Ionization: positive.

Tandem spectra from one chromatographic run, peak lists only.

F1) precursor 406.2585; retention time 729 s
mz_array: [81.0187,203.1067,217.1588,231.1013,245.1531,259.1690,269.1533,287.1638,309.1454,365.2090,371.2216,388.2671]
intensity_array: [248,524,252,450,242,1780,825,6724,2747,10000,779,252]

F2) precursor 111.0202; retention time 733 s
mz_array: [87.0040,88.0043,97.0095,106.0148]
intensity_array: [406,10000,5591,281]

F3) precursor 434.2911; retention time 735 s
mz_array: [137.0710,201.1278,222.0916,241.1223,245.1176,249.1602,287.1270,297.1844,305.1373,315.1955,343.1907,361.2001,389.1904,416.2231]
intensity_array: [999,431,4346,1401,519,298,307,7617,446,1161,10000,819,1469,355]

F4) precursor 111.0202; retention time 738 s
mz_array: [87.0041,88.0043,97.0096,106.0149]
intensity_array: [328,10000,5479,235]

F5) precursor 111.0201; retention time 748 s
mz_array: [83.0605,87.0042,88.0043,97.0096,106.0147]
intensity_array: [209,374,10000,5366,212]

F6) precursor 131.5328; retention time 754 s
mz_array: [78.9990,86.0965,88.0043,97.0095,106.0149,111.0202,115.9640,116.9720]
intensity_array: [225,348,10000,5425,211,408,3250,677]

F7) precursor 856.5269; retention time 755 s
mz_array: [222.0916,224.1069,236.1072,306.1840,308.1632,318.1854,336.1956,402.2432,420.2535]
intensity_array: [10000,1416,1304,418,219,572,1808,3489,3945]

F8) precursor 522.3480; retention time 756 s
mz_array: [86.0965,191.1065,247.1691,279.1373,403.2486,448.2857,459.3106,504.3475]
intensity_array: [881,532,1105,201,605,238,10000,598]

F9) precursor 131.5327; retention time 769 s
mz_array: [78.9991,86.0966,88.0043,97.0095,100.0140,106.0149,111.0202,115.9640,116.9719]
intensity_array: [334,315,10000,6377,221,219,279,3279,645]

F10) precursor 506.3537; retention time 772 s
mz_array: [127.0753,191.1066,223.0755,247.1691,267.1377,303.1375,309.1843,321.1484,323.2002,338.1746,359.1850,394.2379,415.2479,489.3211]
intensity_array: [10000,2242,4031,2059,3027,2361,1852,2795,4822,2280,2185,2029,9663,9009]

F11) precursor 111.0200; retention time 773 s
mz_array: [88.0042,97.0096]
intensity_array: [10000,6064]

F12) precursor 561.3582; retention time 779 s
mz_array: [319.1336,399.2346,401.2096,403.2265,430.2139,431.2237,457.2739,458.2824,459.2933,486.2738,487.2849,515.3537,543.3470,561.3613]
intensity_array: [1047,986,2932,1724,2588,1019,3274,1055,1361,2092,2355,2294,3391,10000]

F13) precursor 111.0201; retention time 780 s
mz_array: [83.0607,87.0041,88.0042,97.0095]
intensity_array: [216,200,10000,5735]

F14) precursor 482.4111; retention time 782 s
mz_array: [89.0597,133.0858,177.1121,195.1227,203.1428,219.1744,239.1486,283.1746,447.3463]
intensity_array: [9072,6025,1902,389,296,10000,412,5435,286]

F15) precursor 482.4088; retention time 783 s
mz_array: [89.0597,107.0702,133.0859,177.1121,195.1226,219.1743,239.1488,283.1746]
intensity_array: [10000,206,6919,2126,487,1260,424,5977]

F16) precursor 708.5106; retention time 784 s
mz_array: [327.0784,383.1411,439.2032,440.2053,495.2658,496.2691,497.2737,551.3281,552.3295,553.3318,607.3911,609.4008,663.4539,665.4619]
intensity_array: [1111,3298,5762,656,10000,1057,1058,5552,645,700,5874,897,3284,596]

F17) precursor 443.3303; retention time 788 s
mz_array: [97.0283,125.0960,135.0803,153.0909,181.0858,209.1534,233.1171,237.1484,285.1840,341.2477,343.1903,387.2157,397.2728,443.3333]
intensity_array: [667,781,699,692,3218,1947,1539,1891,632,1243,926,3215,966,10000]

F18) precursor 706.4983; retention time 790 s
mz_array: [184.0734,327.0771,383.1409,439.2032,495.2657,551.3280,607.3911,663.4538]
intensity_array: [2194,1220,2891,5312,10000,6167,6821,4180]

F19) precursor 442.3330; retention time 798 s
mz_array: [105.0333,109.1011,195.1387,245.1442,298.1890,299.1921,300.1938,329.1982,330.2040,354.2508,355.2544,356.2570,386.2691,442.3311]
intensity_array: [261,838,331,274,620,1230,1422,726,336,2308,6016,9365,267,10000]

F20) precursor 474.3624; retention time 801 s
mz_array: [109.1032,139.0775,149.1349,151.1504,153.0933,195.1379,206.1176,262.1806,278.1748,297.1843,327.1958,353.2477,397.2733,439.3207]
intensity_array: [959,438,474,407,1649,933,1454,428,1316,481,457,4961,535,10000]

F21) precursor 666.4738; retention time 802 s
mz_array: [167.1066,233.1531,319.1689,371.1982,376.2406,427.2617,432.3026,441.2778,443.2542,499.3196,529.3345,585.3922,603.4050,605.4111]
intensity_array: [3833,820,743,1106,1256,1122,640,665,1660,1251,1173,1384,10000,860]

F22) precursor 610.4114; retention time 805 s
mz_array: [233.1536,234.1573,305.1161,323.1276,361.1797,379.1918,406.1766,407.1807,417.2423,433.2370,462.2371,463.2467,519.3099,575.3730]
intensity_array: [660,604,1284,679,668,461,1217,470,1884,630,2915,2163,10000,6265]

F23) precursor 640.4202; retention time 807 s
mz_array: [129.0909,368.1650,386.1763,409.2038,424.2254,436.1871,447.2130,463.2487,492.2500,493.2567,548.3143,549.3203,605.3831,622.3904]
intensity_array: [10000,2722,2610,668,1440,798,2632,666,8223,1575,5591,7241,7695,4224]

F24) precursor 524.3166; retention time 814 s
mz_array: [269.2468,412.1938,425.2019,450.2423,468.2521,524.3163]
intensity_array: [417,303,384,1404,5244,10000]

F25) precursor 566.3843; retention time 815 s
mz_array: [225.0552,307.1690,363.1595,363.2300,391.2269,419.2220,419.2945,447.2896,475.2843]
intensity_array: [394,354,2571,1066,548,3533,2338,1726,10000]

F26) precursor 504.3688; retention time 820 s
mz_array: [89.8810,143.8675,144.8347,151.1113,163.1114,167.1069,207.1748,219.1742,241.1229,287.1268,329.2070,367.2635,385.2740,413.2687]
intensity_array: [438,451,439,813,1814,2185,611,2556,1899,1910,514,9414,833,10000]

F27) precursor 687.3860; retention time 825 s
mz_array: [118.1221,207.1745,296.8939,311.1596,339.1555,355.0354,367.1510,393.2059,409.1987,424.2192,452.2172,453.2245,638.0916,687.3873]
intensity_array: [335,1573,358,2391,4292,328,3008,600,1659,353,4153,1753,377,10000]

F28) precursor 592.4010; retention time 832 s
mz_array: [211.1110,239.1066,265.0857,279.1014,295.1686,307.1685,321.1485,324.1301,335.1639,363.2321,380.1929,381.1693,391.2273,437.2322]
intensity_array: [414,10000,598,522,2074,2412,566,352,2170,825,351,1622,692,478]

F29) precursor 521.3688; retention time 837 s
mz_array: [123.0804,239.1070,267.1016,293.1531,295.1686,307.1681,323.1636,349.2169,351.2300,363.2324,379.2266,409.2360,419.2947,521.3668]
intensity_array: [2078,9238,3601,1738,5327,3057,8506,2915,1926,4116,10000,1577,2482,2318]

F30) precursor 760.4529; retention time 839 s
mz_array: [137.9800,183.9071,210.0657,542.3018,569.3258,574.2877,583.3373,611.3715,611.5569,625.3823,679.3438,695.5734,704.3920,760.4551]
intensity_array: [277,269,261,2061,493,380,686,1649,302,402,276,352,4236,10000]

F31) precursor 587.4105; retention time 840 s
mz_array: [109.1013,140.1331,195.1386,335.1664,341.7165,391.2282,402.7183,445.2749,474.2793,475.2859,485.5932,501.3373,531.3486,587.4135]
intensity_array: [497,359,408,407,374,552,361,1591,1365,602,515,5132,491,10000]

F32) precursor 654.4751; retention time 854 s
mz_array: [177.1275,307.1682,335.2001,363.1952,363.2330,377.2475,391.2258,391.2651,419.2570,433.2379,433.3046,489.3003,507.3107,563.3755]
intensity_array: [1549,3489,2242,879,6582,1625,1876,1615,812,1425,688,2205,10000,3733]

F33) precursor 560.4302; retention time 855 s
mz_array: [77.9056,155.0058,195.1374,287.1285,287.2016,327.1948,343.1864,367.3214,383.2579,469.3309]
intensity_array: [297,363,1241,511,401,471,378,338,4355,10000]

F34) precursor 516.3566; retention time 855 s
mz_array: [249.0669,271.9223,277.7655,277.8016,305.1297,326.8023,361.1929,417.2552,438.4181,473.3186,516.3615]
intensity_array: [798,428,463,415,3591,477,10000,7266,510,5176,572]

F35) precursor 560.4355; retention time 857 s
mz_array: [93.0910,195.1376,360.4344,383.2597,469.3309]
intensity_array: [322,454,398,4246,10000]

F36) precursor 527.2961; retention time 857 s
mz_array: [77.0198,189.0886,204.2077,219.0630,277.1405,361.1990,527.2947]
intensity_array: [234,10000,239,3555,1078,470,4346]

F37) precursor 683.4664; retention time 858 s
mz_array: [85.9808,112.0166,128.1636,219.1740,264.8781,384.1960,386.2095,440.2551,472.2177,642.3848,683.4645]
intensity_array: [378,384,347,1981,371,2439,504,425,372,485,10000]

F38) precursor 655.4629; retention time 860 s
mz_array: [146.0599,328.1328,363.2319,364.2355,384.1960,386.2115,398.2115,440.2588,480.2890,498.2994,508.3152,564.3513,582.3566,620.4099]
intensity_array: [3269,1735,1001,984,10000,3069,2415,3230,796,1660,2252,2053,1161,2220]

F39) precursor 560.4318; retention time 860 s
mz_array: [109.1009,149.0235,149.1320,151.1483,167.1430,195.1380,286.1205,287.1272,327.1962,343.1910,383.2582,469.3311]
intensity_array: [208,713,217,313,274,967,345,623,357,696,4973,10000]

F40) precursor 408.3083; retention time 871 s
mz_array: [81.0186,94.0263,108.0418,150.0894,164.1048,178.1210,192.1355,206.1518,221.1753,236.1620,248.1618,250.1774,266.1720,362.3034]
intensity_array: [10000,3882,514,1382,1063,1714,1437,2100,2366,1184,1190,9858,3008,392]

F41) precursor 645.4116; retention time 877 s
mz_array: [417.2043,429.2779,474.2739,533.2839,571.3361,589.3499,645.4211]
intensity_array: [259,1116,730,252,278,10000,2520]

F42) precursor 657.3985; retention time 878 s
mz_array: [499.2800,555.3422,583.3376,601.3507,657.3927]
intensity_array: [260,751,1024,10000,8438]

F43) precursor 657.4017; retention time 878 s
mz_array: [499.2793,555.3433,583.3408,601.3503,657.3989]
intensity_array: [309,576,1134,10000,4082]

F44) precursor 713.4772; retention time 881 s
mz_array: [102.9422,112.8707,203.8105,526.2683,557.8109,595.3320,623.3696,638.4050,639.4058,695.4658,713.4759]
intensity_array: [213,188,192,237,209,279,246,274,1147,9233,10000]

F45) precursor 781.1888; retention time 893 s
mz_array: [87.0440,89.9235,91.0573,269.9799,289.0819,301.0587,358.0674,359.0650,361.0259,717.4334,781.1897]
intensity_array: [2227,515,3655,608,604,2590,1187,729,1042,684,10000]

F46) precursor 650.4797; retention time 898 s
mz_array: [109.1009,153.0906,195.1376,347.1640,349.1784,403.2259,417.2438,435.0135,473.3061,489.3017,529.3694,559.3788,562.2605,615.4397]
intensity_array: [657,821,1703,1659,517,679,528,512,5049,559,5410,6743,579,10000]

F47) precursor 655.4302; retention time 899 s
mz_array: [209.9271,311.2934,312.2972,321.2564,570.3488,655.4324]
intensity_array: [370,3271,4272,393,509,10000]

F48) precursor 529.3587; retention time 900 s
mz_array: [227.1067,277.1196,283.1685,305.1164,333.1848,339.2307,361.1804,377.2477,389.2480,417.2426,429.2797,445.3099,473.3060,501.3713]
intensity_array: [2580,1081,1253,2947,7304,2464,9966,5652,4174,9857,957,3843,10000,2642]

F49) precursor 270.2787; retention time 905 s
mz_array: [83.0925,88.0756,102.0911,153.0748,168.1017,207.1495,225.1599,250.2052,270.2788]
intensity_array: [252,391,320,259,1671,455,8384,266,10000]

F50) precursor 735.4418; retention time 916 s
mz_array: [101.0710,124.9179,167.0673,193.0854,249.1475,271.1309,289.2156,291.1966,313.1412,330.1442,331.1511,415.2088,457.2560,547.5516]
intensity_array: [640,274,351,1946,2057,2551,1417,377,397,356,451,10000,1464,374]
